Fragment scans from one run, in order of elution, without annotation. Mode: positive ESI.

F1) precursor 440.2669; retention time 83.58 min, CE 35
422.074	999
393.947	163
404.974	153
185.068	131
277.329	127
259.169	104
357.172	89
141.079	66
321.262	63
297.752	57
370.068	45
175.214	41
215.025	40
339.337	36
332.212	32
163.186	26
369.291	24
386.889	24

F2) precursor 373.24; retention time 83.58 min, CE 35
355.198	999
281.286	194
265.179	183
279.209	159
313.169	108
183.151	97
173.010	79
363.939	77
225.054	65
117.001	55
283.305	54
351.331	42
263.235	42
337.319	35
367.299	34
295.992	33
143.185	33
342.306	32

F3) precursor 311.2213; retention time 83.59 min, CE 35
293.169	999
275.094	152
174.990	65
253.139	61
251.185	45
182.991	42
164.898	38
229.277	33
162.874	28
204.944	28
210.958	28
293.778	23
167.111	23

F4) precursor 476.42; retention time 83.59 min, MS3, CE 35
417.292	999
392.310	151

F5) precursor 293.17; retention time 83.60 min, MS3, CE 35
275.267	999
251.214	808
209.208	237
207.176	217
235.362	181
139.002	96
141.081	95
197.256	87
151.032	81
152.953	79
154.877	70
183.252	63
97.668	58
136.839	56
217.172	47
223.247	46
85.179	38

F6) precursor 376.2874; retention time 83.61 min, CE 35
341.397	999
359.198	455
327.149	296
357.968	144
293.276	101
243.148	94
353.153	66
284.978	53
223.072	30
322.254	27
349.132	24
331.132	22

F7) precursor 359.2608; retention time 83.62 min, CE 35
341.316	999
251.257	231
349.800	43
136.059	33
299.178	32
201.188	23
268.038	22

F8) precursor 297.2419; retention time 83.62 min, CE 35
279.241	999
239.133	96
225.199	34
220.872	24
178.938	23
180.938	23
241.249	23
171.200	22
123.142	21
110.928	21

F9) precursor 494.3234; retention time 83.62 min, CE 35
476.364	999
183.952	299
358.317	120
454.940	62
460.230	54
325.282	54
355.317	36
277.913	24

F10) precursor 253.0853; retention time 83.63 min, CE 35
235.120	999
151.075	614
217.180	381
238.188	266
206.883	214
209.122	173
152.919	146
182.997	127
188.844	107
199.062	105
126.966	100
164.174	92
197.170	90
194.953	89
110.940	83
191.118	79
192.786	71
108.021	70

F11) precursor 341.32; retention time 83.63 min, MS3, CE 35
323.307	999
251.306	679
233.080	439
247.186	280
144.923	264
270.784	251
321.337	221
163.189	194
185.009	166
149.209	123
120.730	103
200.901	90
283.233	90
173.106	60
191.218	53

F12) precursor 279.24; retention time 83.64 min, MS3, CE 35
261.333	999
221.142	776
203.139	413
159.146	409
169.207	368
183.051	300
122.957	238
137.162	238
201.398	224
139.187	182
179.030	179
243.225	143
153.066	116
165.163	97
191.473	87
133.126	77
135.172	70
197.363	70

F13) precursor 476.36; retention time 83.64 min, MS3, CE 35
417.257	999
430.557	40
320.186	32
377.610	28
219.274	26

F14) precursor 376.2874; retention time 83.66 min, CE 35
341.092	999
359.155	576
327.048	200
313.097	80
291.121	44
211.093	44
243.264	42
133.150	41
125.146	39
159.163	36
145.028	36
307.193	34
341.762	23

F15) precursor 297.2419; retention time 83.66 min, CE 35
279.219	999
239.130	109
197.068	77
243.209	36
109.004	34
221.185	34
192.948	29
237.295	28
195.138	24
253.123	22
219.275	21

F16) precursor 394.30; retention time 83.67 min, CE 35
341.372	999
376.128	232
345.379	183
279.162	154
377.287	136
236.055	125
210.935	119
364.220	54
335.652	39
299.236	32

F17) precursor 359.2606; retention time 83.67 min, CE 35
341.227	999
251.315	249
265.254	183
323.187	106
229.205	58
234.854	36
247.182	34
279.079	25
306.219	23

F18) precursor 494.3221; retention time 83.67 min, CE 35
476.472	999
184.019	93
437.432	62
435.210	45
430.193	36
380.991	33

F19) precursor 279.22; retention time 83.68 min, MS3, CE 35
261.363	999
221.175	368
237.349	358
152.955	243
243.286	206
203.336	198
122.855	187
187.201	153
135.100	141
137.235	123
133.045	117
107.074	109
149.101	107
235.287	96
159.109	85
120.761	84
131.073	79
93.032	79

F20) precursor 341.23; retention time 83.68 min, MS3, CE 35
251.542	999
121.086	817
323.386	752
312.799	577
247.253	374
173.031	372
187.330	319
248.465	316
261.547	305
123.147	139
149.248	118
215.218	84

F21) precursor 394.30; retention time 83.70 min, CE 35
341.215	999
376.421	888
377.192	153
345.095	137
152.939	114
136.963	82
282.140	72
200.059	57
358.776	56
232.270	52
227.088	47
285.269	39
244.057	37
267.139	34
238.088	33
127.122	26
210.959	26
250.986	21

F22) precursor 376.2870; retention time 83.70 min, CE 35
341.159	999
359.024	669
327.172	307
357.979	207
239.282	84
323.370	84
342.334	66
283.162	63
238.078	59
147.071	50
157.982	47
257.831	43
347.368	41
334.915	40
279.970	33
285.824	32
370.841	32
353.261	28

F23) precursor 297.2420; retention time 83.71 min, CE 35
279.205	999
239.175	115
196.995	96
237.106	69
261.130	48
183.175	34
287.971	33
261.762	31
205.138	30
108.967	28
243.166	20
251.233	20

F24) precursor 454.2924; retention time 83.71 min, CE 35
313.318	999
436.905	50
233.183	29
389.181	29
241.106	25
408.252	22
413.395	21

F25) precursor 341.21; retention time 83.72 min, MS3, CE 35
323.273	999
251.378	303
163.208	193
229.259	169
109.194	133
299.395	123
247.145	116
182.892	69
159.051	42
120.712	37

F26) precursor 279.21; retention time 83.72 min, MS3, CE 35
261.269	999
221.177	831
243.258	525
147.164	191
183.047	183
169.151	181
203.189	165
137.059	137
177.153	133
133.443	128
149.023	126
94.740	126
215.367	119
179.043	113
160.926	98
125.137	74
237.432	69
131.042	63

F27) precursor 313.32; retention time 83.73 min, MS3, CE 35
257.326	999
238.740	188
111.046	161
136.857	160
121.107	88
123.022	84
103.224	79
96.750	50
109.007	46

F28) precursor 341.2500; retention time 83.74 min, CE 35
323.322	999
247.285	51
231.158	29
245.173	29
135.167	26
299.309	24
217.087	23

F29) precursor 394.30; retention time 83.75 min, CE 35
341.358	999
377.302	500
149.045	168
360.013	147
271.074	141
376.211	115
167.969	113
337.037	92
189.949	89
345.165	77
170.829	51

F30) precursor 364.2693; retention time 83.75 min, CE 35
346.067	999
347.265	989
305.128	576
279.280	335
322.872	265
297.304	202
328.714	137
259.314	132
240.010	122
151.180	121
335.093	120
315.068	113
266.328	106
122.998	96
117.047	87
255.180	87
219.212	85
295.161	82

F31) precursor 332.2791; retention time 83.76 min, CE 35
279.349	999
297.195	679
283.079	628
301.032	616
314.302	558
290.682	465
261.292	374
139.076	307
201.149	301
314.929	270
162.889	262
249.267	253
165.042	243
194.963	209
313.384	200
233.293	167
267.165	166
134.834	162

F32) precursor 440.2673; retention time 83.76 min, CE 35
422.490	999
345.100	974
137.159	897
360.838	866
160.952	368
195.172	296
128.894	281

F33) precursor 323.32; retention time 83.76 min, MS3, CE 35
168.879	999
305.220	502
183.078	473
197.075	453
247.364	447
225.017	367
285.115	265
158.975	260
245.222	161
195.142	145
167.089	127
313.308	105
257.157	84
135.250	80
235.161	78
139.296	77
162.979	67
241.113	56

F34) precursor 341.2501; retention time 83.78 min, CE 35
323.289	999
135.117	51
305.325	36
217.107	34
299.251	25
203.217	24
259.310	24
151.070	24

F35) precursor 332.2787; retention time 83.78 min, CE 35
279.157	999
314.152	345
286.283	175
226.947	122
296.988	104
250.823	99
98.905	96
223.114	70
149.073	64
291.190	55
279.863	50
283.281	47
211.143	36
265.332	36
259.141	36
141.117	29

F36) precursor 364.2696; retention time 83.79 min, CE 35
305.192	999
347.065	859
346.056	368
286.751	231
237.078	230
192.993	214
137.030	148
168.949	141
295.071	139
277.071	139
153.134	128
328.985	99
251.288	93
129.160	92
154.864	79
159.047	70
104.847	67
147.117	67

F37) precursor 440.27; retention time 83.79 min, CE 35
422.195	999
211.248	842
423.428	621
295.246	594
339.109	381
404.653	349
382.324	280
403.862	255
424.165	250
349.212	220
356.992	199
179.063	199
265.225	171
413.855	149
306.166	146
405.356	136

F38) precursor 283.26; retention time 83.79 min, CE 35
265.251	999
247.275	213
149.109	63
239.113	62
134.977	55
274.252	55
123.079	54
183.094	51
136.914	50
223.283	48
94.908	45
121.148	45
199.145	36
207.095	35
100.880	34
196.966	33
164.990	32
154.915	28

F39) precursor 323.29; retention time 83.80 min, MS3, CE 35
305.239	999
245.073	260
183.081	181
169.031	162
121.126	143
287.100	124
170.798	83
145.091	74
295.383	63
133.176	61
98.981	41
281.418	38
157.112	37
127.044	36
197.162	34
240.054	34
223.388	32
221.221	31

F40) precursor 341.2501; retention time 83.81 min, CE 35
323.395	999
121.049	31
313.376	20
109.118	20

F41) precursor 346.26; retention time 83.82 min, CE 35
328.338	999
279.162	657
311.166	372
293.363	344
310.324	341
315.239	301
235.109	288
251.267	274
248.974	240
211.016	216
137.042	215
329.141	208
225.054	204
156.807	151
165.077	150
168.999	147
183.178	136
117.025	135

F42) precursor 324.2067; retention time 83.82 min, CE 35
268.174	999
211.984	21

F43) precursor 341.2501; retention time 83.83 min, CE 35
325.269	999
307.330	161
247.187	49
294.235	32
273.154	31
187.056	24
184.211	22
249.199	20

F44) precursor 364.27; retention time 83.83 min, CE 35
346.247	999
305.103	917
347.133	813
203.227	242
328.889	234
194.999	171
163.053	146
138.834	104
110.953	102
283.238	101
291.787	99
317.285	90
222.994	87
296.831	76
168.053	75
181.070	47
200.984	43
238.870	41

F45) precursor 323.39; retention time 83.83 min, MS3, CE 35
305.167	999
245.146	293
121.127	233
205.185	226
168.995	221
253.211	218
183.245	209
247.311	206
149.146	202
122.930	197
295.093	181
287.413	171
239.317	162
104.977	157
197.048	142
263.172	140
303.290	108
135.218	107

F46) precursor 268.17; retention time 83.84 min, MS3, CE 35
212.108	999
252.259	41
120.075	20

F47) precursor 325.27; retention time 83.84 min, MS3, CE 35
307.181	999
185.215	187
247.062	179
211.159	164
95.035	129
249.532	115
167.187	113
248.856	108
213.140	103
156.932	90
121.382	66
144.099	64
170.996	63
183.118	55
309.556	44
114.988	38

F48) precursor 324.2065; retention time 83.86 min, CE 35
268.233	999
212.088	34

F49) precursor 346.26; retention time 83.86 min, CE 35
328.279	999
279.323	669
329.203	378
253.072	305
275.311	216
311.119	201
237.199	200
251.221	189
223.194	159
293.214	132
235.119	120
227.181	108
214.256	104
191.140	102
263.260	96
149.094	94
193.091	91
153.178	87

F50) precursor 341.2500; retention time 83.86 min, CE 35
325.226	999
307.353	82

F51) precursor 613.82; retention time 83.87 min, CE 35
596.571	999
432.452	560
264.106	550
479.316	356
595.526	320
576.957	299
568.183	270
594.882	186
289.164	182
355.838	150
451.271	147
569.163	137
357.225	127
429.442	116
220.921	107
560.236	106
250.794	106
395.230	97

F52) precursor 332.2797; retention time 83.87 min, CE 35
279.264	999
135.178	322
287.287	272
301.280	77

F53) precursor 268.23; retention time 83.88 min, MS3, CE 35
212.034	999
252.185	79

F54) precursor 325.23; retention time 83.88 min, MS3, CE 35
307.223	999
247.222	486
185.114	134
168.798	87
159.205	73
153.067	72
243.014	67
289.472	56
135.167	56
157.001	55
181.058	48
279.363	46
237.296	46
297.249	43
116.968	43
179.183	40
163.234	39
271.246	36

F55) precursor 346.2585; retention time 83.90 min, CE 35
328.098	999
275.301	576
293.175	446
329.099	427
296.935	307
179.209	283
241.159	255
234.886	222
310.253	171
301.289	156
225.111	130
182.816	118
226.879	106
314.953	101
177.185	92
209.223	90
299.284	89
251.287	82

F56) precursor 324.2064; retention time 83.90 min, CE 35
268.173	999
212.042	25

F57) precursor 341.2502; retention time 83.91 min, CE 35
325.382	999
294.182	34
312.137	34
247.240	33
303.368	23

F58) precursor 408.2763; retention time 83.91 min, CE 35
390.289	999
341.318	654
367.375	434
373.257	348
355.133	290
364.788	246
359.275	235
271.120	210
391.322	180
217.013	179
199.232	123
274.068	115
179.066	111
358.141	108
376.359	72
138.957	64
256.985	63
208.961	40

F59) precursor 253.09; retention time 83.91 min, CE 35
235.021	999
231.865	246
217.261	243
196.983	190
207.104	163
195.214	125
94.967	118
196.029	116
238.162	110
225.112	100
193.154	83
161.021	81
179.071	62
110.948	60
233.136	56
174.968	45
93.058	44
211.004	39

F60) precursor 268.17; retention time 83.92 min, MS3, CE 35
212.126	999
252.257	28

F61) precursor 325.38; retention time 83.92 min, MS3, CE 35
307.229	999
247.155	181
185.185	120
123.096	89
171.219	72
116.991	56
265.193	50
307.846	43
165.085	43
144.821	41
128.705	39
283.077	39
157.037	36
169.093	32
163.175	32
257.250	32
289.512	29
135.286	29

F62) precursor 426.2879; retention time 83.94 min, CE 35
408.067	999
384.104	317
389.952	237
377.456	198
193.879	182
372.966	177
357.197	137
197.162	134
336.167	108
318.313	107
198.253	96
288.277	95
326.081	90
340.091	82
304.349	77
386.188	69
270.258	54
339.033	48

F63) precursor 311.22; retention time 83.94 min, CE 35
293.265	999
275.163	90
253.127	82
269.955	49
265.198	42
225.174	31
267.230	27
197.238	25
233.132	20

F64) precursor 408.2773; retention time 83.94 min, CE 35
341.407	999
323.256	872
390.290	697
358.918	407
265.137	361
306.089	323
269.285	309
124.854	300
182.954	257
355.162	242
270.995	223
380.433	183
318.073	147
145.080	144
336.175	143
263.774	135
120.921	121
236.871	119

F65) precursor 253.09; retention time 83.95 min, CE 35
235.160	999
151.048	582
217.109	325
178.992	175
195.197	140
238.223	118
225.151	107
207.100	81
196.987	77
151.987	65
126.888	64
183.090	48
128.976	46
155.196	41
171.087	38
95.074	38
149.122	37
158.876	34

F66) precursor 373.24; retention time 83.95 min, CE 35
355.230	999
282.779	655
279.195	510
327.170	251
131.044	225
176.931	223
332.066	209
169.118	203
247.197	191
305.749	175
261.188	155
133.079	124
281.302	123
319.767	105
335.389	104
173.030	56
164.013	56
207.055	44

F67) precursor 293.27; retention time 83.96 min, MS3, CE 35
275.427	999
265.443	428
235.299	289
163.166	277
193.358	224
251.116	192
108.971	178
130.988	74

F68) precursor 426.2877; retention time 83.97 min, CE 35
408.350	999
380.280	93
359.318	92
245.841	88
411.226	86
392.241	71
313.988	65
371.387	64
296.191	64
181.226	58
409.072	55
356.086	54
369.029	52
391.176	51
354.354	51
338.135	50
315.137	49
234.262	46

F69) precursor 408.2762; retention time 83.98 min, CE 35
341.278	999
390.173	597
390.804	263
342.881	256
173.035	150
349.233	139
323.294	137
287.114	136
308.321	132
245.155	117
166.932	105
342.065	103
265.284	102
134.943	86
139.081	70
188.868	68
362.116	66
147.076	63

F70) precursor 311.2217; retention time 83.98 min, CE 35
293.097	999
275.183	179
267.077	130
270.236	91
195.054	77
196.921	46
221.154	40
109.055	36
209.198	31
154.971	30
211.241	30
182.798	30
253.116	29
181.160	28
154.020	22

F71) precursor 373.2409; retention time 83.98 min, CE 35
355.171	999
279.117	183
281.055	141
363.822	110
173.035	102
337.265	91
327.169	73
353.941	57
205.020	56
331.885	52
161.064	49
197.235	45
350.247	44
349.119	42
283.694	37
117.018	28
182.944	26
124.928	26

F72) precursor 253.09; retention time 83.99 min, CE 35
235.244	999
151.126	622
231.996	507
197.051	178
145.915	140
216.897	130
169.137	120
194.906	110
211.022	104
185.006	98
180.887	98
127.149	91
209.005	88
101.131	74
147.032	68
141.015	49
112.909	48
129.065	40

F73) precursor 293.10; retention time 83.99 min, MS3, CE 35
275.298	999
235.245	220
249.281	146
251.359	138
231.312	128
209.321	123
233.122	83
273.339	79
214.838	75
138.759	75
195.327	69
196.891	67
277.068	67
177.188	65
193.101	61
106.981	56
158.992	56
211.250	51

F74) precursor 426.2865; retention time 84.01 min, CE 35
408.239	999
281.184	178
409.133	178
385.295	157
411.172	136
359.346	132
209.049	110
325.058	105
390.989	103
245.251	99
370.354	93
366.322	89
182.865	87
283.883	76
352.208	64
340.326	64
398.804	64
364.394	61

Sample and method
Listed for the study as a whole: food metagenome, blank sample
Mass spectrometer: LTQ-FT (Thermo Fisher Scientific)
This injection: food: Liquid milk; organism: food metagenome
Data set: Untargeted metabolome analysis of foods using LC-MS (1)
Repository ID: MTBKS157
